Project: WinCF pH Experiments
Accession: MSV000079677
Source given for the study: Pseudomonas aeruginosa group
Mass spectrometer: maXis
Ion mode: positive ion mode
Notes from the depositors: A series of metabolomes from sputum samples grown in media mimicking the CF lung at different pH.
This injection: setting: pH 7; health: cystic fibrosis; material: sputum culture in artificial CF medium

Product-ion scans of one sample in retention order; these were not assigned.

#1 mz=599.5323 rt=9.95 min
| m/z | rel. int. |
|---|---|
| 110.0247 | 16 |
| 122.0786 | 15 |
| 122.0984 | 24 |
| 123.0944 | 18 |
| 124.0865 | 78 |
| 125.0682 | 16 |
| 133.0889 | 15 |
| 133.1072 | 17 |
| 166.0986 | 16 |
| 174.1291 | 15 |
| 203.1051 | 14 |
| 268.2911 | 15 |
| 282.2966 | 20 |
| 282.3019 | 18 |
| 284.1837 | 14 |
| 286.3088 | 16 |
| 297.3066 | 17 |
| 301.2232 | 14 |
| 311.2971 | 100 |
| 314.2923 | 16 |
| 317.2133 | 16 |
| 324.2734 | 27 |
| 342.2756 | 15 |
| 480.5181 | 47 |
| 481.1133 | 18 |
| 484.4151 | 17 |
| 487.2367 | 17 |
| 495.5779 | 22 |
| 507.3648 | 15 |
| 520.5093 | 17 |
| 532.4268 | 14 |
| 541.4499 | 15 |
| 541.4869 | 16 |
| 552.2292 | 16 |
| 558.5524 | 15 |
| 596.6133 | 18 |

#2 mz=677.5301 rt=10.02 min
| m/z | rel. int. |
|---|---|
| 121.0331 | 17 |
| 142.0282 | 20 |
| 149.0981 | 16 |
| 156.0854 | 16 |
| 163.0909 | 25 |
| 193.0926 | 17 |
| 221.1044 | 16 |
| 245.1084 | 25 |
| 248.1332 | 17 |
| 265.2745 | 17 |
| 269.2357 | 21 |
| 278.1571 | 17 |
| 296.2925 | 19 |
| 299.1908 | 20 |
| 335.2122 | 16 |
| 393.2106 | 16 |
| 429.2177 | 22 |
| 438.5061 | 24 |
| 438.5314 | 18 |
| 482.5316 | 22 |
| 498.4177 | 18 |
| 522.5980 | 26 |
| 536.4915 | 26 |
| 555.4297 | 17 |
| 561.3464 | 17 |
| 568.3239 | 16 |
| 614.4600 | 18 |
| 615.4631 | 21 |
| 615.5781 | 26 |
| 617.4723 | 17 |
| 617.5145 | 43 |
| 674.6263 | 29 |
| 674.7055 | 23 |
| 675.4789 | 64 |
| 675.6008 | 57 |
| 677.5219 | 100 |

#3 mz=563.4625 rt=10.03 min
| m/z | rel. int. |
|---|---|
| 119.0921 | 9 |
| 139.0891 | 9 |
| 151.0985 | 9 |
| 153.1289 | 15 |
| 158.0879 | 7 |
| 163.0473 | 8 |
| 170.1538 | 8 |
| 197.1319 | 9 |
| 237.1138 | 8 |
| 239.2920 | 8 |
| 242.2832 | 8 |
| 281.2937 | 11 |
| 282.2844 | 8 |
| 286.3081 | 12 |
| 300.3153 | 9 |
| 309.1880 | 8 |
| 310.3040 | 9 |
| 312.2906 | 11 |
| 319.1870 | 8 |
| 344.2202 | 9 |
| 410.4015 | 7 |
| 423.8591 | 8 |
| 441.3654 | 15 |
| 480.5097 | 8 |
| 500.7799 | 10 |
| 501.3967 | 33 |
| 502.4232 | 14 |
| 503.4446 | 60 |
| 504.4528 | 26 |
| 505.4456 | 14 |
| 507.2686 | 7 |
| 518.3597 | 8 |
| 560.4287 | 9 |
| 560.5751 | 8 |
| 561.4295 | 44 |
| 563.4637 | 100 |

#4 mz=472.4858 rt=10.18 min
| m/z | rel. int. |
|---|---|
| 111.0792 | 11 |
| 117.0226 | 10 |
| 123.1253 | 13 |
| 125.1334 | 14 |
| 135.1157 | 10 |
| 167.0713 | 12 |
| 177.1677 | 11 |
| 181.0489 | 14 |
| 181.1586 | 10 |
| 203.1743 | 11 |
| 211.1244 | 14 |
| 217.0985 | 11 |
| 229.1072 | 12 |
| 244.2628 | 18 |
| 245.0663 | 10 |
| 249.8127 | 11 |
| 263.0113 | 11 |
| 277.1351 | 14 |
| 287.3332 | 10 |
| 305.1942 | 15 |
| 309.2112 | 11 |
| 319.3101 | 12 |
| 343.2312 | 10 |
| 349.1969 | 10 |
| 363.1667 | 10 |
| 367.7646 | 15 |
| 386.7977 | 11 |
| 407.3813 | 10 |
| 423.3748 | 10 |
| 430.2326 | 13 |
| 465.8717 | 13 |
| 469.5279 | 14 |
| 470.3013 | 13 |
| 470.4391 | 26 |
| 470.8360 | 12 |
| 472.4860 | 100 |

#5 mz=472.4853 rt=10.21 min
| m/z | rel. int. |
|---|---|
| 130.1073 | 13 |
| 136.0806 | 11 |
| 137.0609 | 15 |
| 143.0831 | 10 |
| 151.1274 | 12 |
| 163.1453 | 12 |
| 166.0884 | 10 |
| 179.1758 | 13 |
| 195.0958 | 13 |
| 201.9997 | 10 |
| 209.1042 | 10 |
| 234.1435 | 10 |
| 244.2612 | 21 |
| 245.2708 | 11 |
| 257.0999 | 10 |
| 258.2685 | 13 |
| 270.1310 | 12 |
| 279.1866 | 10 |
| 282.2806 | 10 |
| 302.2974 | 12 |
| 333.2759 | 10 |
| 333.3050 | 14 |
| 353.2343 | 10 |
| 361.3007 | 11 |
| 372.7552 | 16 |
| 389.2597 | 13 |
| 399.3284 | 12 |
| 411.4144 | 12 |
| 417.1677 | 11 |
| 440.3756 | 13 |
| 466.1840 | 10 |
| 469.4687 | 10 |
| 470.3552 | 11 |
| 470.4362 | 39 |
| 470.5129 | 10 |
| 472.4878 | 100 |

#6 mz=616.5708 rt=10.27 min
| m/z | rel. int. |
|---|---|
| 105.0412 | 11 |
| 124.0868 | 23 |
| 132.1080 | 15 |
| 165.1134 | 13 |
| 166.0981 | 13 |
| 189.0680 | 12 |
| 209.1183 | 12 |
| 226.9574 | 11 |
| 283.2770 | 12 |
| 286.9994 | 12 |
| 304.2398 | 13 |
| 308.2914 | 67 |
| 309.2943 | 12 |
| 310.0855 | 11 |
| 311.2943 | 14 |
| 322.2934 | 11 |
| 325.3252 | 27 |
| 331.1752 | 14 |
| 335.3451 | 18 |
| 336.3255 | 35 |
| 337.3291 | 26 |
| 337.3715 | 12 |
| 339.3533 | 11 |
| 353.3554 | 46 |
| 382.4473 | 12 |
| 384.8417 | 15 |
| 404.4621 | 11 |
| 499.5564 | 12 |
| 559.4899 | 16 |
| 574.4460 | 13 |
| 582.5162 | 14 |
| 600.5728 | 12 |
| 613.4281 | 11 |
| 613.5659 | 43 |
| 614.5753 | 46 |
| 616.5673 | 100 |

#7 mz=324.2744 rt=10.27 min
| m/z | rel. int. |
|---|---|
| 99.0144 | 4 |
| 100.0197 | 5 |
| 101.0581 | 5 |
| 103.0400 | 5 |
| 109.0597 | 3 |
| 109.0991 | 4 |
| 111.0616 | 4 |
| 112.0192 | 13 |
| 115.0624 | 5 |
| 116.0571 | 3 |
| 119.0821 | 4 |
| 137.1295 | 4 |
| 142.0691 | 3 |
| 168.0818 | 3 |
| 179.1409 | 3 |
| 196.1075 | 4 |
| 198.1084 | 4 |
| 198.9977 | 6 |
| 211.0314 | 4 |
| 215.1109 | 4 |
| 245.9752 | 5 |
| 251.1177 | 3 |
| 267.1436 | 4 |
| 273.7040 | 2 |
| 277.1447 | 3 |
| 280.1742 | 3 |
| 280.3140 | 3 |
| 282.3214 | 9 |
| 290.2413 | 4 |
| 299.0716 | 4 |
| 306.6925 | 3 |
| 308.8476 | 5 |
| 322.3082 | 6 |
| 324.2746 | 100 |

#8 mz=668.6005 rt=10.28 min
| m/z | rel. int. |
|---|---|
| 111.1202 | 18 |
| 112.1220 | 18 |
| 117.0905 | 21 |
| 130.0976 | 21 |
| 134.0863 | 16 |
| 135.1218 | 16 |
| 137.1116 | 21 |
| 161.1409 | 16 |
| 171.1313 | 16 |
| 192.1636 | 16 |
| 205.2017 | 19 |
| 252.2366 | 16 |
| 260.1368 | 19 |
| 265.2917 | 17 |
| 286.3151 | 33 |
| 299.3604 | 18 |
| 302.8857 | 19 |
| 319.2957 | 20 |
| 334.1880 | 21 |
| 347.3384 | 23 |
| 357.3076 | 20 |
| 365.2379 | 17 |
| 385.3550 | 19 |
| 414.4370 | 17 |
| 422.0674 | 17 |
| 464.3719 | 17 |
| 517.4947 | 17 |
| 522.5988 | 22 |
| 531.5422 | 17 |
| 533.4238 | 35 |
| 536.5870 | 18 |
| 561.3109 | 17 |
| 599.5648 | 19 |
| 613.5588 | 21 |
| 624.5205 | 18 |
| 668.6018 | 100 |

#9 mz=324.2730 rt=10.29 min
| m/z | rel. int. |
|---|---|
| 99.0218 | 8 |
| 100.0192 | 6 |
| 111.0799 | 5 |
| 112.0216 | 12 |
| 113.0219 | 7 |
| 116.0555 | 10 |
| 128.0509 | 10 |
| 145.0836 | 5 |
| 149.0926 | 6 |
| 159.0995 | 6 |
| 161.1217 | 5 |
| 163.1466 | 5 |
| 168.0809 | 7 |
| 168.1010 | 7 |
| 175.1425 | 6 |
| 182.0972 | 6 |
| 182.1160 | 4 |
| 186.2243 | 7 |
| 193.2001 | 4 |
| 195.1473 | 9 |
| 196.1148 | 6 |
| 203.1443 | 4 |
| 203.9156 | 6 |
| 213.0971 | 7 |
| 226.1634 | 5 |
| 252.1728 | 6 |
| 261.7217 | 5 |
| 263.1933 | 5 |
| 268.1146 | 5 |
| 276.1646 | 5 |
| 277.1301 | 5 |
| 285.1388 | 5 |
| 286.3181 | 10 |
| 292.3025 | 7 |
| 322.2025 | 6 |
| 324.2732 | 100 |

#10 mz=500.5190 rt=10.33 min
| m/z | rel. int. |
|---|---|
| 93.0673 | 12 |
| 95.0858 | 9 |
| 111.0798 | 9 |
| 118.0381 | 10 |
| 120.0878 | 14 |
| 123.1126 | 12 |
| 126.0724 | 9 |
| 140.0803 | 8 |
| 143.1102 | 9 |
| 145.0979 | 9 |
| 146.0813 | 12 |
| 147.0318 | 9 |
| 147.1209 | 11 |
| 153.1635 | 9 |
| 160.0385 | 10 |
| 167.1389 | 8 |
| 172.0885 | 13 |
| 191.1773 | 9 |
| 203.1781 | 10 |
| 205.1891 | 8 |
| 284.2967 | 8 |
| 289.1739 | 10 |
| 301.2325 | 8 |
| 330.1900 | 9 |
| 337.3513 | 10 |
| 353.1919 | 12 |
| 376.2005 | 10 |
| 379.4228 | 9 |
| 413.1407 | 10 |
| 417.4060 | 8 |
| 434.3717 | 8 |
| 457.3582 | 8 |
| 462.4479 | 11 |
| 476.4838 | 12 |
| 498.5041 | 20 |
| 500.5193 | 100 |

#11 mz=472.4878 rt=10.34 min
| m/z | rel. int. |
|---|---|
| 97.1007 | 7 |
| 109.1006 | 8 |
| 125.1279 | 10 |
| 137.1318 | 10 |
| 163.1111 | 12 |
| 171.1330 | 9 |
| 181.0901 | 8 |
| 195.1723 | 11 |
| 197.1434 | 9 |
| 207.0128 | 10 |
| 207.2245 | 8 |
| 210.1246 | 8 |
| 221.2047 | 10 |
| 234.2184 | 7 |
| 239.1572 | 10 |
| 244.2645 | 15 |
| 254.2478 | 11 |
| 263.1225 | 7 |
| 274.1468 | 10 |
| 282.2794 | 8 |
| 287.1714 | 15 |
| 340.6785 | 9 |
| 346.7628 | 7 |
| 360.2729 | 9 |
| 365.2817 | 7 |
| 404.3402 | 7 |
| 407.1871 | 7 |
| 408.2869 | 8 |
| 410.3821 | 7 |
| 413.2972 | 10 |
| 414.4512 | 12 |
| 418.3980 | 10 |
| 442.4171 | 8 |
| 469.5355 | 7 |
| 470.3706 | 18 |
| 472.4888 | 100 |

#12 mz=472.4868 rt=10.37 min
| m/z | rel. int. |
|---|---|
| 81.0255 | 8 |
| 109.0984 | 7 |
| 111.1154 | 7 |
| 117.0661 | 9 |
| 118.0792 | 6 |
| 119.0835 | 7 |
| 132.1019 | 8 |
| 133.0838 | 7 |
| 149.1337 | 8 |
| 153.1684 | 8 |
| 165.1635 | 6 |
| 170.1876 | 7 |
| 184.2061 | 7 |
| 187.1911 | 7 |
| 190.1206 | 6 |
| 202.1424 | 7 |
| 210.2195 | 7 |
| 227.2046 | 6 |
| 243.2473 | 8 |
| 244.2280 | 6 |
| 244.2669 | 15 |
| 245.2648 | 7 |
| 248.1765 | 6 |
| 254.2760 | 6 |
| 278.2229 | 6 |
| 299.2520 | 9 |
| 305.9288 | 6 |
| 312.0047 | 6 |
| 338.2573 | 6 |
| 340.0400 | 7 |
| 361.3863 | 7 |
| 370.9639 | 6 |
| 415.3820 | 6 |
| 418.2633 | 6 |
| 470.4461 | 7 |
| 472.4885 | 100 |

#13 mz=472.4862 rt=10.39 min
| m/z | rel. int. |
|---|---|
| 94.0687 | 10 |
| 153.1629 | 9 |
| 163.0037 | 7 |
| 169.1203 | 6 |
| 189.1126 | 7 |
| 195.0940 | 7 |
| 209.1048 | 8 |
| 210.1495 | 7 |
| 235.0973 | 12 |
| 244.2612 | 22 |
| 246.0103 | 11 |
| 254.2467 | 8 |
| 271.2896 | 8 |
| 287.1698 | 9 |
| 288.1815 | 8 |
| 301.1332 | 10 |
| 305.1355 | 8 |
| 305.2397 | 8 |
| 322.2831 | 9 |
| 327.2372 | 10 |
| 334.2139 | 6 |
| 342.3078 | 9 |
| 355.1545 | 8 |
| 375.3899 | 8 |
| 389.3394 | 7 |
| 393.4133 | 7 |
| 417.3964 | 7 |
| 431.3924 | 7 |
| 468.2233 | 9 |
| 469.3453 | 8 |
| 469.4960 | 7 |
| 469.5292 | 7 |
| 470.2587 | 8 |
| 470.3776 | 24 |
| 470.5463 | 14 |
| 472.4873 | 100 |

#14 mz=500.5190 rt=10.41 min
| m/z | rel. int. |
|---|---|
| 103.0575 | 18 |
| 107.0834 | 11 |
| 119.0856 | 16 |
| 124.0826 | 12 |
| 124.1158 | 15 |
| 125.0976 | 12 |
| 166.1021 | 14 |
| 171.1379 | 13 |
| 195.1386 | 11 |
| 211.0356 | 12 |
| 213.2214 | 11 |
| 221.0771 | 14 |
| 222.1868 | 14 |
| 229.1621 | 12 |
| 234.1844 | 11 |
| 242.2498 | 12 |
| 243.2936 | 14 |
| 249.1229 | 11 |
| 256.2702 | 13 |
| 275.1048 | 10 |
| 291.2324 | 19 |
| 295.2660 | 14 |
| 312.3451 | 10 |
| 328.2637 | 10 |
| 331.1512 | 13 |
| 353.3932 | 11 |
| 394.4007 | 10 |
| 443.3323 | 10 |
| 458.3743 | 12 |
| 482.4418 | 12 |
| 484.4654 | 12 |
| 485.4539 | 11 |
| 497.5423 | 10 |
| 498.3496 | 13 |
| 498.5157 | 20 |
| 500.5163 | 100 |

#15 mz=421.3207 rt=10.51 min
| m/z | rel. int. |
|---|---|
| 101.0595 | 10 |
| 124.0827 | 12 |
| 125.8269 | 10 |
| 136.0745 | 11 |
| 137.1316 | 10 |
| 146.9810 | 11 |
| 154.0873 | 10 |
| 162.0513 | 8 |
| 170.0812 | 13 |
| 171.1405 | 15 |
| 191.1854 | 13 |
| 196.1006 | 14 |
| 210.1559 | 10 |
| 211.0901 | 8 |
| 216.9237 | 9 |
| 219.2103 | 9 |
| 221.0595 | 13 |
| 253.1424 | 10 |
| 263.2478 | 11 |
| 268.2607 | 9 |
| 293.1284 | 10 |
| 293.7651 | 9 |
| 297.1066 | 8 |
| 318.7681 | 15 |
| 321.1575 | 9 |
| 331.3032 | 11 |
| 363.1757 | 9 |
| 369.1970 | 11 |
| 374.2711 | 17 |
| 375.2832 | 9 |
| 377.2303 | 9 |
| 377.3346 | 9 |
| 395.3567 | 11 |
| 402.2681 | 10 |
| 403.3115 | 11 |
| 421.3221 | 100 |

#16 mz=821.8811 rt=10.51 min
| m/z | rel. int. |
|---|---|
| 134.0877 | 6 |
| 143.1077 | 6 |
| 165.1148 | 8 |
| 166.0983 | 6 |
| 171.0313 | 7 |
| 177.1208 | 6 |
| 184.0722 | 15 |
| 185.0649 | 6 |
| 286.1737 | 6 |
| 286.3082 | 6 |
| 288.2095 | 6 |
| 301.0598 | 8 |
| 312.2820 | 6 |
| 351.2555 | 7 |
| 438.4575 | 8 |
| 466.5172 | 14 |
| 466.5402 | 9 |
| 467.5331 | 6 |
| 483.5516 | 8 |
| 501.4564 | 6 |
| 510.5421 | 6 |
| 522.5869 | 10 |
| 523.5826 | 9 |
| 524.4510 | 8 |
| 524.7287 | 6 |
| 536.5766 | 100 |
| 537.5781 | 34 |
| 538.5843 | 14 |
| 539.5976 | 11 |
| 611.0337 | 9 |
| 761.4868 | 7 |
| 765.5474 | 10 |
| 818.5858 | 12 |
| 818.6508 | 13 |
| 819.5815 | 6 |
| 819.6273 | 8 |

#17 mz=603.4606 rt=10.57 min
| m/z | rel. int. |
|---|---|
| 92.9002 | 10 |
| 110.0969 | 11 |
| 111.1192 | 10 |
| 123.1187 | 12 |
| 124.1199 | 11 |
| 154.1016 | 10 |
| 157.0918 | 11 |
| 179.1790 | 12 |
| 216.9259 | 10 |
| 246.0352 | 10 |
| 254.2436 | 12 |
| 265.1758 | 11 |
| 267.1541 | 10 |
| 282.2281 | 10 |
| 282.2849 | 11 |
| 293.0628 | 10 |
| 313.2618 | 10 |
| 319.2251 | 12 |
| 323.2116 | 10 |
| 345.2562 | 11 |
| 394.4272 | 11 |
| 403.3556 | 15 |
| 408.2970 | 11 |
| 485.4301 | 16 |
| 500.3782 | 10 |
| 543.4314 | 27 |
| 543.5247 | 10 |
| 544.4438 | 15 |
| 545.4488 | 16 |
| 555.5748 | 11 |
| 563.0682 | 13 |
| 601.4360 | 25 |
| 601.5176 | 16 |
| 601.5907 | 11 |
| 601.6375 | 10 |
| 603.4540 | 100 |

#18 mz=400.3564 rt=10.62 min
| m/z | rel. int. |
|---|---|
| 97.0999 | 9 |
| 137.0586 | 8 |
| 139.1117 | 10 |
| 165.0857 | 7 |
| 216.2057 | 6 |
| 259.2078 | 9 |
| 285.1668 | 8 |
| 297.1801 | 5 |
| 318.3085 | 6 |
| 345.3253 | 4 |
| 361.1383 | 4 |
| 378.1320 | 6 |
| 383.1852 | 5 |
| 398.1693 | 8 |
| 398.3360 | 5 |
| 400.3533 | 100 |

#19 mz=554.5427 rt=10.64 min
| m/z | rel. int. |
|---|---|
| 104.0763 | 14 |
| 108.9793 | 8 |
| 110.1048 | 9 |
| 111.0789 | 12 |
| 124.1216 | 9 |
| 125.1424 | 9 |
| 131.0794 | 8 |
| 165.1699 | 10 |
| 179.1624 | 10 |
| 181.1929 | 9 |
| 193.0576 | 9 |
| 245.2336 | 12 |
| 252.2694 | 43 |
| 254.2741 | 9 |
| 257.2655 | 9 |
| 259.7135 | 8 |
| 264.2679 | 100 |
| 265.2717 | 39 |
| 270.2752 | 25 |
| 271.2839 | 14 |
| 282.2778 | 38 |
| 282.3406 | 8 |
| 283.2789 | 11 |
| 283.3105 | 9 |
| 285.2841 | 10 |
| 301.1785 | 9 |
| 311.2899 | 28 |
| 325.2935 | 11 |
| 405.3286 | 10 |
| 415.3424 | 10 |
| 439.1623 | 9 |
| 467.3002 | 11 |
| 492.5426 | 12 |
| 520.4923 | 9 |
| 537.5797 | 9 |
| 554.5488 | 31 |

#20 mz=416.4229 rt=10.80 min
| m/z | rel. int. |
|---|---|
| 109.0998 | 5 |
| 139.0743 | 3 |
| 151.0689 | 3 |
| 159.1109 | 5 |
| 187.1546 | 6 |
| 211.1819 | 6 |
| 228.1150 | 3 |
| 258.1402 | 4 |
| 272.2982 | 5 |
| 274.2435 | 4 |
| 285.1703 | 4 |
| 296.2558 | 4 |
| 311.2203 | 2 |
| 315.1567 | 4 |
| 325.1613 | 3 |
| 336.3678 | 5 |
| 347.1675 | 3 |
| 352.3310 | 4 |
| 352.3907 | 2 |
| 353.9858 | 3 |
| 357.1681 | 4 |
| 360.1872 | 4 |
| 369.2293 | 2 |
| 373.2661 | 4 |
| 374.3037 | 5 |
| 396.4144 | 4 |
| 413.9344 | 2 |
| 416.4239 | 100 |

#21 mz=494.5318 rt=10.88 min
| m/z | rel. int. |
|---|---|
| 98.1060 | 3 |
| 109.1005 | 4 |
| 111.0818 | 3 |
| 120.9956 | 3 |
| 123.1151 | 3 |
| 153.0847 | 3 |
| 174.0916 | 3 |
| 208.9445 | 3 |
| 213.1983 | 4 |
| 226.2622 | 3 |
| 228.2214 | 3 |
| 237.1720 | 3 |
| 240.2659 | 3 |
| 244.2602 | 4 |
| 254.2873 | 4 |
| 256.2628 | 5 |
| 258.2934 | 4 |
| 268.2998 | 6 |
| 270.2803 | 5 |
| 270.3109 | 7 |
| 272.3038 | 4 |
| 273.3044 | 3 |
| 276.9146 | 3 |
| 282.3145 | 5 |
| 334.2949 | 3 |
| 337.3365 | 4 |
| 342.3935 | 3 |
| 368.4145 | 3 |
| 405.2274 | 4 |
| 422.4118 | 3 |
| 427.3326 | 3 |
| 459.3027 | 4 |
| 486.4584 | 3 |
| 489.4197 | 3 |
| 492.5480 | 13 |
| 494.5316 | 100 |

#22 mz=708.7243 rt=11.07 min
| m/z | rel. int. |
|---|---|
| 116.1415 | 14 |
| 125.1675 | 10 |
| 145.1102 | 9 |
| 184.1277 | 10 |
| 185.1286 | 11 |
| 205.1708 | 11 |
| 270.3216 | 11 |
| 309.3857 | 11 |
| 329.2924 | 9 |
| 366.8325 | 11 |
| 375.3304 | 12 |
| 437.3908 | 10 |
| 495.4179 | 24 |
| 496.3976 | 12 |
| 496.4464 | 10 |
| 530.6958 | 12 |
| 550.4366 | 10 |
| 551.4945 | 71 |
| 552.5007 | 27 |
| 553.5132 | 10 |
| 554.5207 | 11 |
| 555.7057 | 11 |
| 560.6516 | 10 |
| 607.5738 | 100 |
| 607.7570 | 14 |
| 608.5782 | 56 |
| 608.6523 | 12 |
| 609.5779 | 18 |
| 648.7622 | 11 |
| 663.6511 | 54 |
| 664.6547 | 35 |
| 664.7195 | 14 |
| 665.6489 | 15 |
| 665.8548 | 10 |
| 688.6703 | 14 |
| 706.7208 | 9 |

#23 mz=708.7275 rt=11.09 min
| m/z | rel. int. |
|---|---|
| 123.1519 | 12 |
| 164.0501 | 11 |
| 165.1366 | 8 |
| 175.1479 | 9 |
| 183.2268 | 11 |
| 184.1328 | 11 |
| 185.1333 | 16 |
| 186.1393 | 8 |
| 251.1951 | 8 |
| 291.3186 | 9 |
| 295.2392 | 13 |
| 405.4740 | 9 |
| 415.2399 | 9 |
| 472.9583 | 9 |
| 495.4015 | 17 |
| 496.1906 | 9 |
| 496.4185 | 22 |
| 544.7111 | 8 |
| 551.4999 | 74 |
| 552.4779 | 16 |
| 552.5082 | 27 |
| 562.1319 | 8 |
| 606.4700 | 8 |
| 607.5753 | 100 |
| 608.5791 | 46 |
| 609.5848 | 24 |
| 663.6487 | 88 |
| 663.7877 | 12 |
| 664.6663 | 43 |
| 665.6618 | 8 |
| 685.3860 | 8 |
| 687.6588 | 14 |
| 702.2108 | 9 |
| 704.8368 | 10 |
| 705.7798 | 10 |
| 706.7899 | 9 |

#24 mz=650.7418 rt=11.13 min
| m/z | rel. int. |
|---|---|
| 92.0124 | 4 |
| 107.0792 | 4 |
| 107.1451 | 5 |
| 124.1044 | 7 |
| 152.1159 | 4 |
| 153.0834 | 4 |
| 174.0867 | 3 |
| 211.2412 | 3 |
| 221.2617 | 4 |
| 252.3108 | 18 |
| 257.2937 | 3 |
| 263.9915 | 4 |
| 264.3098 | 100 |
| 265.3111 | 19 |
| 266.3081 | 4 |
| 282.3221 | 15 |
| 283.3229 | 8 |
| 284.3197 | 3 |
| 292.3058 | 3 |
| 292.3460 | 5 |
| 297.2650 | 4 |
| 311.3572 | 4 |
| 354.4346 | 3 |
| 381.4541 | 4 |
| 401.3488 | 3 |
| 520.6564 | 5 |
| 587.5827 | 4 |
| 587.6406 | 4 |
| 588.6047 | 4 |
| 614.8477 | 4 |
| 632.7285 | 4 |
| 633.7317 | 4 |
| 647.6058 | 5 |
| 647.7194 | 6 |
| 648.6005 | 4 |
| 648.7412 | 7 |

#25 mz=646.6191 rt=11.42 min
| m/z | rel. int. |
|---|---|
| 95.0818 | 7 |
| 98.0999 | 7 |
| 98.9839 | 8 |
| 124.0848 | 22 |
| 125.0850 | 7 |
| 125.1320 | 6 |
| 135.1184 | 13 |
| 150.1011 | 6 |
| 151.1355 | 9 |
| 153.1140 | 7 |
| 166.0951 | 7 |
| 252.2709 | 33 |
| 264.2677 | 100 |
| 265.2706 | 12 |
| 268.2961 | 8 |
| 282.2699 | 6 |
| 282.3229 | 9 |
| 292.3023 | 6 |
| 299.1242 | 6 |
| 308.3004 | 6 |
| 309.2745 | 7 |
| 333.2449 | 6 |
| 358.1359 | 7 |
| 368.3965 | 6 |
| 375.1980 | 7 |
| 389.2828 | 6 |
| 477.2206 | 8 |
| 513.5775 | 6 |
| 546.1471 | 6 |
| 585.4747 | 10 |
| 586.4937 | 7 |
| 602.6302 | 9 |
| 630.3958 | 8 |
| 632.6492 | 7 |
| 643.5845 | 7 |
| 646.6221 | 19 |

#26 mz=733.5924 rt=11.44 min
| m/z | rel. int. |
|---|---|
| 95.0858 | 11 |
| 110.0722 | 13 |
| 124.1203 | 12 |
| 126.1392 | 14 |
| 138.0946 | 14 |
| 152.1393 | 15 |
| 166.0456 | 12 |
| 184.0742 | 55 |
| 184.1089 | 14 |
| 185.0865 | 15 |
| 213.1199 | 11 |
| 216.9324 | 13 |
| 240.1507 | 13 |
| 281.1380 | 11 |
| 297.2882 | 12 |
| 313.7133 | 11 |
| 458.4339 | 12 |
| 475.3473 | 12 |
| 481.5425 | 12 |
| 486.4670 | 11 |
| 494.5320 | 12 |
| 505.3275 | 12 |
| 506.5346 | 12 |
| 511.5468 | 13 |
| 522.5908 | 11 |
| 563.4991 | 12 |
| 591.5262 | 11 |
| 591.5590 | 14 |
| 611.5497 | 13 |
| 666.5397 | 11 |
| 672.6324 | 18 |
| 674.5798 | 13 |
| 691.9648 | 13 |
| 731.5726 | 53 |
| 731.6417 | 39 |
| 733.5963 | 100 |

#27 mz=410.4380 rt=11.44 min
| m/z | rel. int. |
|---|---|
| 125.0699 | 21 |
| 128.0327 | 22 |
| 131.0666 | 24 |
| 133.0952 | 19 |
| 140.1461 | 14 |
| 146.1004 | 24 |
| 149.0196 | 32 |
| 158.1515 | 52 |
| 173.1757 | 25 |
| 194.1376 | 30 |
| 207.9888 | 15 |
| 242.2884 | 26 |
| 256.2690 | 33 |
| 270.2806 | 30 |
| 284.2831 | 23 |
| 289.8433 | 22 |
| 290.2326 | 16 |
| 295.1705 | 17 |
| 298.3153 | 28 |
| 311.7097 | 12 |
| 313.2241 | 21 |
| 339.2668 | 13 |
| 349.1909 | 12 |
| 351.2592 | 16 |
| 363.2325 | 25 |
| 382.2970 | 15 |
| 392.4373 | 16 |
| 408.2179 | 23 |
| 408.3344 | 20 |
| 408.4246 | 29 |
| 410.4396 | 100 |

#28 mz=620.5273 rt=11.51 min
| m/z | rel. int. |
|---|---|
| 89.0570 | 26 |
| 97.0725 | 29 |
| 125.1314 | 26 |
| 133.0902 | 33 |
| 135.0022 | 27 |
| 137.1051 | 27 |
| 184.0789 | 26 |
| 212.2374 | 28 |
| 225.1106 | 29 |
| 239.1518 | 50 |
| 251.1743 | 28 |
| 252.2668 | 31 |
| 256.9597 | 37 |
| 265.1685 | 28 |
| 265.2560 | 30 |
| 268.2942 | 83 |
| 289.2496 | 29 |
| 319.2241 | 32 |
| 348.2644 | 33 |
| 354.3634 | 26 |
| 362.2960 | 87 |
| 381.3230 | 28 |
| 480.5704 | 38 |
| 522.5773 | 26 |
| 526.1698 | 29 |
| 559.4986 | 43 |
| 560.5134 | 100 |
| 562.5197 | 27 |
| 568.6317 | 28 |
| 611.2018 | 28 |
| 617.4679 | 39 |
| 617.5463 | 93 |
| 618.4838 | 37 |
| 618.5364 | 32 |
| 618.5834 | 67 |
| 620.5302 | 85 |

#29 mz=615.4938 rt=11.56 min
| m/z | rel. int. |
|---|---|
| 97.1000 | 7 |
| 123.1185 | 9 |
| 125.1270 | 7 |
| 132.1080 | 11 |
| 151.1447 | 8 |
| 166.1013 | 8 |
| 167.1790 | 7 |
| 168.1777 | 7 |
| 195.1710 | 9 |
| 211.2483 | 10 |
| 216.1035 | 8 |
| 230.1973 | 9 |
| 234.1650 | 9 |
| 238.2495 | 9 |
| 247.2132 | 8 |
| 256.2371 | 7 |
| 261.0899 | 9 |
| 264.2600 | 7 |
| 275.1595 | 8 |
| 283.2585 | 12 |
| 291.2207 | 7 |
| 305.3431 | 8 |
| 309.1933 | 8 |
| 324.3268 | 9 |
| 336.3241 | 7 |
| 341.3040 | 7 |
| 380.3112 | 8 |
| 499.5326 | 9 |
| 504.5029 | 8 |
| 556.4453 | 10 |
| 557.4850 | 7 |
| 574.4986 | 14 |
| 612.6261 | 10 |
| 613.5178 | 12 |
| 613.6047 | 7 |
| 615.5012 | 100 |

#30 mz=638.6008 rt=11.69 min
| m/z | rel. int. |
|---|---|
| 165.1590 | 9 |
| 209.2240 | 11 |
| 218.1879 | 10 |
| 252.2641 | 32 |
| 253.2788 | 16 |
| 254.2862 | 9 |
| 263.2256 | 11 |
| 264.2656 | 100 |
| 265.2671 | 22 |
| 266.2670 | 10 |
| 267.3242 | 10 |
| 282.2764 | 43 |
| 283.2811 | 21 |
| 283.3044 | 19 |
| 310.3497 | 9 |
| 311.3499 | 10 |
| 322.3770 | 11 |
| 336.3150 | 11 |
| 339.2888 | 24 |
| 354.4067 | 11 |
| 356.2577 | 9 |
| 356.3474 | 10 |
| 359.1449 | 10 |
| 367.3887 | 9 |
| 459.4553 | 9 |
| 482.5309 | 13 |
| 483.5508 | 11 |
| 510.5527 | 17 |
| 520.5878 | 19 |
| 538.5919 | 9 |
| 581.3888 | 12 |
| 603.6029 | 11 |
| 604.5879 | 10 |
| 617.6290 | 9 |
| 620.5949 | 11 |
| 636.5913 | 11 |

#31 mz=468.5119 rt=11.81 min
| m/z | rel. int. |
|---|---|
| 104.9708 | 7 |
| 109.1000 | 6 |
| 198.2210 | 8 |
| 212.2388 | 6 |
| 214.2202 | 7 |
| 226.2509 | 16 |
| 227.2545 | 6 |
| 230.2484 | 13 |
| 231.2570 | 7 |
| 240.2684 | 18 |
| 241.2702 | 6 |
| 242.2831 | 10 |
| 243.0880 | 7 |
| 244.2601 | 11 |
| 245.2579 | 8 |
| 252.2660 | 6 |
| 254.2810 | 31 |
| 260.2815 | 6 |
| 268.3012 | 18 |
| 270.3338 | 6 |
| 273.3077 | 6 |
| 282.3098 | 7 |
| 305.2949 | 6 |
| 310.3412 | 9 |
| 317.0443 | 6 |
| 354.3753 | 6 |
| 376.3760 | 6 |
| 381.8292 | 7 |
| 432.3213 | 6 |
| 436.4839 | 6 |
| 450.5018 | 12 |
| 451.5013 | 13 |
| 452.1675 | 6 |
| 464.2084 | 6 |
| 466.5321 | 76 |
| 468.5114 | 100 |

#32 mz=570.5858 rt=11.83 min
| m/z | rel. int. |
|---|---|
| 91.9134 | 2 |
| 102.8732 | 2 |
| 135.1305 | 2 |
| 194.1292 | 2 |
| 199.2083 | 2 |
| 205.2092 | 2 |
| 216.1171 | 2 |
| 218.1059 | 2 |
| 239.0723 | 2 |
| 246.9616 | 2 |
| 249.8816 | 2 |
| 256.2838 | 3 |
| 258.1773 | 3 |
| 282.2921 | 2 |
| 283.2811 | 9 |
| 284.2875 | 3 |
| 284.3434 | 2 |
| 286.1631 | 2 |
| 293.2376 | 2 |
| 301.1344 | 2 |
| 301.3088 | 2 |
| 304.3245 | 2 |
| 310.9977 | 2 |
| 311.2705 | 4 |
| 311.3156 | 100 |
| 312.3209 | 26 |
| 313.3285 | 3 |
| 361.3134 | 2 |
| 384.3830 | 3 |
| 483.4197 | 2 |
| 532.6503 | 2 |
| 554.6323 | 2 |
| 567.2684 | 2 |
| 567.6100 | 3 |
| 568.6103 | 4 |
| 570.5861 | 14 |

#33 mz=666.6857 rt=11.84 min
| m/z | rel. int. |
|---|---|
| 59.0059 | 9 |
| 96.0798 | 8 |
| 96.9312 | 9 |
| 127.1549 | 10 |
| 137.1436 | 8 |
| 138.1465 | 9 |
| 191.1220 | 8 |
| 195.2303 | 9 |
| 206.1442 | 8 |
| 247.2741 | 9 |
| 248.1501 | 9 |
| 252.2853 | 35 |
| 253.2912 | 13 |
| 262.2636 | 8 |
| 264.2869 | 100 |
| 265.2891 | 39 |
| 266.2910 | 8 |
| 282.3013 | 10 |
| 283.2796 | 19 |
| 293.3466 | 8 |
| 296.2819 | 8 |
| 296.3127 | 8 |
| 298.3350 | 8 |
| 301.3123 | 8 |
| 311.3180 | 19 |
| 326.9666 | 8 |
| 461.5147 | 9 |
| 486.5498 | 8 |
| 494.6044 | 15 |
| 494.8324 | 12 |
| 496.5850 | 8 |
| 515.5897 | 9 |
| 618.6530 | 17 |
| 630.6793 | 11 |
| 663.6112 | 8 |
| 663.7313 | 13 |

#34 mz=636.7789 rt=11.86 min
| m/z | rel. int. |
|---|---|
| 112.1143 | 5 |
| 123.0691 | 5 |
| 125.1078 | 5 |
| 132.0237 | 4 |
| 155.1401 | 4 |
| 166.1342 | 4 |
| 166.1675 | 4 |
| 172.2156 | 5 |
| 217.0897 | 5 |
| 250.3075 | 4 |
| 251.3052 | 5 |
| 264.3329 | 100 |
| 265.3329 | 17 |
| 282.3503 | 18 |
| 283.3446 | 6 |
| 284.3308 | 5 |
| 300.3732 | 4 |
| 311.3212 | 6 |
| 311.3717 | 4 |
| 321.2021 | 5 |
| 396.3134 | 5 |
| 494.6859 | 7 |
| 510.6807 | 11 |
| 511.4880 | 5 |
| 511.6123 | 4 |
| 511.6678 | 5 |
| 534.7515 | 4 |
| 573.6432 | 5 |
| 575.6569 | 4 |
| 587.6093 | 5 |
| 600.7500 | 7 |
| 618.7438 | 7 |
| 619.8007 | 4 |
| 634.7591 | 5 |
| 634.7923 | 5 |

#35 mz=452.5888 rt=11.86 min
| m/z | rel. int. |
|---|---|
| 109.1265 | 62 |
| 148.1561 | 35 |
| 191.2256 | 55 |
| 193.0525 | 83 |
| 200.2560 | 51 |
| 228.2820 | 63 |
| 238.0377 | 37 |
| 256.3236 | 88 |
| 268.1196 | 58 |
| 284.3543 | 40 |
| 295.2341 | 75 |
| 331.2593 | 55 |
| 394.4634 | 100 |
| 450.8368 | 40 |
| 450.8959 | 71 |

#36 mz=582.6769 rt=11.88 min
| m/z | rel. int. |
|---|---|
| 102.1416 | 10 |
| 117.1062 | 8 |
| 119.1046 | 8 |
| 123.1343 | 10 |
| 198.1751 | 10 |
| 229.9910 | 9 |
| 230.1779 | 11 |
| 235.2910 | 9 |
| 271.1471 | 9 |
| 272.3202 | 10 |
| 272.9669 | 8 |
| 277.3294 | 10 |
| 280.3435 | 11 |
| 296.3692 | 14 |
| 297.3561 | 10 |
| 298.3585 | 51 |
| 299.3614 | 30 |
| 308.3430 | 11 |
| 311.3414 | 41 |
| 312.3479 | 18 |
| 313.3585 | 8 |
| 316.3703 | 11 |
| 419.3794 | 8 |
| 495.6504 | 9 |
| 506.7273 | 8 |
| 520.7039 | 12 |
| 521.6571 | 10 |
| 525.3726 | 11 |
| 536.4941 | 12 |
| 538.6802 | 9 |
| 539.6705 | 10 |
| 539.7775 | 10 |
| 578.7011 | 11 |
| 579.6149 | 10 |
| 580.6684 | 16 |
| 582.6732 | 100 |

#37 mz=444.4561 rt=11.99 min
| m/z | rel. int. |
|---|---|
| 112.0768 | 9 |
| 132.1038 | 11 |
| 149.9793 | 7 |
| 166.1326 | 11 |
| 167.1384 | 11 |
| 174.1646 | 5 |
| 176.0664 | 7 |
| 199.2189 | 9 |
| 207.2065 | 8 |
| 208.9785 | 11 |
| 235.1310 | 13 |
| 251.2320 | 6 |
| 257.1710 | 8 |
| 259.2380 | 7 |
| 260.1602 | 10 |
| 286.0984 | 6 |
| 286.3170 | 10 |
| 307.0902 | 8 |
| 345.2122 | 8 |
| 348.2992 | 7 |
| 352.3843 | 9 |
| 359.0236 | 7 |
| 383.3151 | 7 |
| 384.7096 | 8 |
| 387.2597 | 6 |
| 394.4789 | 5 |
| 401.2588 | 10 |
| 401.3384 | 7 |
| 409.2859 | 8 |
| 411.2991 | 5 |
| 416.7106 | 9 |
| 426.4485 | 7 |
| 442.1018 | 8 |
| 442.1645 | 7 |
| 442.4032 | 51 |
| 444.4571 | 100 |

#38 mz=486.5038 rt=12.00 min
| m/z | rel. int. |
|---|---|
| 54.9688 | 10 |
| 97.1003 | 10 |
| 116.0829 | 11 |
| 130.1599 | 7 |
| 137.1313 | 9 |
| 148.0913 | 9 |
| 190.0543 | 7 |
| 193.0033 | 6 |
| 195.1188 | 11 |
| 241.2140 | 12 |
| 242.2494 | 9 |
| 254.2911 | 10 |
| 258.2849 | 9 |
| 280.3015 | 7 |
| 287.3236 | 9 |
| 296.1541 | 8 |
| 313.0792 | 7 |
| 349.1790 | 12 |
| 355.1810 | 5 |
| 388.3989 | 6 |
| 394.4315 | 10 |
| 425.3655 | 9 |
| 441.3748 | 5 |
| 443.2435 | 6 |
| 443.3900 | 7 |
| 466.2974 | 7 |
| 467.1219 | 5 |
| 483.2970 | 6 |
| 483.3669 | 7 |
| 483.5199 | 7 |
| 483.5835 | 5 |
| 484.4798 | 6 |
| 484.5281 | 9 |
| 486.5032 | 100 |

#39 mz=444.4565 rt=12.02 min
| m/z | rel. int. |
|---|---|
| 106.9518 | 8 |
| 109.0983 | 10 |
| 123.9586 | 9 |
| 137.0547 | 5 |
| 166.0765 | 6 |
| 198.9921 | 6 |
| 205.0380 | 5 |
| 227.0966 | 10 |
| 235.0796 | 9 |
| 265.0795 | 10 |
| 274.2581 | 11 |
| 277.3414 | 8 |
| 313.1572 | 7 |
| 318.2784 | 8 |
| 320.1435 | 7 |
| 330.2294 | 5 |
| 341.1696 | 9 |
| 359.0356 | 10 |
| 370.2441 | 11 |
| 385.2681 | 8 |
| 385.8419 | 5 |
| 401.2969 | 9 |
| 406.6690 | 8 |
| 410.4055 | 5 |
| 415.4261 | 7 |
| 427.3118 | 7 |
| 440.3949 | 7 |
| 440.9624 | 6 |
| 442.4048 | 29 |
| 442.4915 | 8 |
| 444.4583 | 100 |

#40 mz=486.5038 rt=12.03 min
| m/z | rel. int. |
|---|---|
| 93.0710 | 11 |
| 125.0899 | 7 |
| 134.8414 | 11 |
| 158.9639 | 10 |
| 166.0919 | 12 |
| 166.1124 | 12 |
| 182.2230 | 15 |
| 182.9294 | 13 |
| 191.0644 | 11 |
| 209.1166 | 10 |
| 216.9675 | 7 |
| 218.0874 | 13 |
| 230.2407 | 8 |
| 242.2529 | 10 |
| 263.1316 | 9 |
| 264.2064 | 10 |
| 266.9729 | 13 |
| 269.2969 | 9 |
| 281.2880 | 10 |
| 282.3024 | 9 |
| 337.3911 | 13 |
| 347.3212 | 13 |
| 349.0794 | 8 |
| 359.0884 | 8 |
| 371.2507 | 8 |
| 404.3674 | 8 |
| 421.3909 | 11 |
| 431.2697 | 7 |
| 442.3326 | 8 |
| 477.9336 | 6 |
| 483.5283 | 17 |
| 484.4085 | 8 |
| 484.4774 | 9 |
| 484.5353 | 7 |
| 486.5046 | 100 |
